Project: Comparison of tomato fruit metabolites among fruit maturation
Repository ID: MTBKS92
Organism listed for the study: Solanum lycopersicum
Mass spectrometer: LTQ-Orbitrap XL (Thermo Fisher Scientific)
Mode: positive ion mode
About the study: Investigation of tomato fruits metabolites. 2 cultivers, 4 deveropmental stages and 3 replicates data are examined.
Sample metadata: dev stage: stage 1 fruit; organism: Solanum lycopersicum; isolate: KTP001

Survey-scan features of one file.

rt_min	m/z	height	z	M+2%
57.03	198.403	2.9e4	-	-
57.09	327.103	3.9e4	-	-
57.16	289.274	4.2e4	-	-
57.16	577.876	3.5e4	-	-
57.19	611.287	1.2e5	-	-
57.19	625.276	7.6e4	-	-
57.19	608.268	5.8e4	-	-
57.25	578.002	3.6e4	-	-
57.29	199.197	6.5e4	-	-
57.29	577.967	3.1e4	-	-
57.32	578.058	3.0e4	-	-
57.35	284.018	6.0e4	-	-
57.35	578.198	3.5e4	-	-
57.38	235.175	4.7e4	-	-
57.38	578.217	4.4e4	-	-
57.38	111.080	4.1e4	-	-
57.38	206.081	3.5e4	-	-
57.41	199.191	4.6e4	-	-
57.45	199.190	7.2e4	-	-
57.45	327.122	5.3e4	-	-
57.45	578.109	4.0e4	-	-
57.45	578.076	3.5e4	-	-
57.45	578.285	2.9e4	-	-
57.48	199.193	5.5e4	-	-
57.54	235.174	4.5e4	-	-
57.57	199.196	4.3e4	-	-
57.57	327.126	3.8e4	-	-
57.64	280.263	9.1e4	1	-
57.64	199.199	6.6e4	-	-
57.64	110.020	3.6e4	-	-
57.67	268.263	1.3e5	1	-
57.67	578.222	4.1e4	-	-
57.70	578.332	3.0e4	-	-
57.80	167.107	3.1e4	-	-
57.80	578.352	2.9e4	-	-
57.87	716.523	9.6e4	-	-
57.87	811.919	3.4e4	-	-
57.90	578.326	4.7e4	-	-
57.93	235.185	9.2e4	-	-
57.93	235.176	7.0e4	-	-
57.93	199.200	6.1e4	-	-
57.93	327.109	3.7e4	-	-
57.96	534.936	5.6e4	-	-
58.06	818.413	3.9e4	-	-
58.12	199.202	6.8e4	-	-
58.12	327.102	4.8e4	-	-
58.16	577.998	4.2e4	-	-
58.16	201.112	3.4e4	-	-
58.16	327.113	3.3e4	-	-
58.16	578.075	3.0e4	-	-
58.19	199.204	3.9e4	-	-
58.25	577.911	3.4e4	-	-
58.29	577.964	4.8e4	-	-
58.29	577.885	4.7e4	-	-
58.45	717.526	4.4e4	1	-
58.48	540.947	4.3e4	-	-
58.51	577.938	3.4e4	-	-
58.55	577.951	4.3e4	-	-
58.58	199.196	5.5e4	-	-
58.58	578.030	3.5e4	-	-
58.61	804.604	9.9e4	1	13
58.61	199.180	4.6e4	-	-
58.61	130.526	4.1e4	-	-
58.61	267.159	3.6e4	-	-
58.64	463.130	1.8e5	1	20
58.64	445.120	7.4e4	-	-
58.64	371.101	5.7e4	-	-
58.64	489.227	3.6e4	1	-
58.67	378.045	2.9e4	-	-
58.71	235.176	7.0e4	-	-
58.71	480.157	3.9e4	-	-
58.80	535.271	3.8e4	-	-
58.84	199.199	6.4e4	-	-
58.87	311.294	3.3e4	-	-
58.90	674.532	4.6e4	-	-
58.90	327.122	3.2e4	-	-
58.93	327.117	4.3e4	-	-
59.13	327.133	4.0e4	-	-
59.13	578.443	2.9e4	-	-
59.16	199.199	5.3e4	-	-
59.19	327.124	4.7e4	-	-
59.19	104.107	4.2e4	-	-
59.19	578.322	3.3e4	-	-
59.19	371.228	3.0e4	-	-
59.22	235.185	6.4e4	-	-
59.22	235.176	4.9e4	-	-
59.25	235.175	4.9e4	-	-
59.25	578.396	3.0e4	-	-
59.28	327.128	5.4e4	-	-
59.28	578.281	3.7e4	-	-
59.34	717.555	1.7e5	1	-
59.37	199.199	6.5e4	-	-
59.43	327.103	5.0e4	-	-
59.43	655.499	3.9e4	1	-
59.43	577.960	3.5e4	-	-
59.46	578.076	4.7e4	-	-
59.49	199.201	6.4e4	-	-
59.49	818.413	4.0e4	-	-
59.49	578.137	3.6e4	-	-
59.52	283.175	5.4e4	-	-
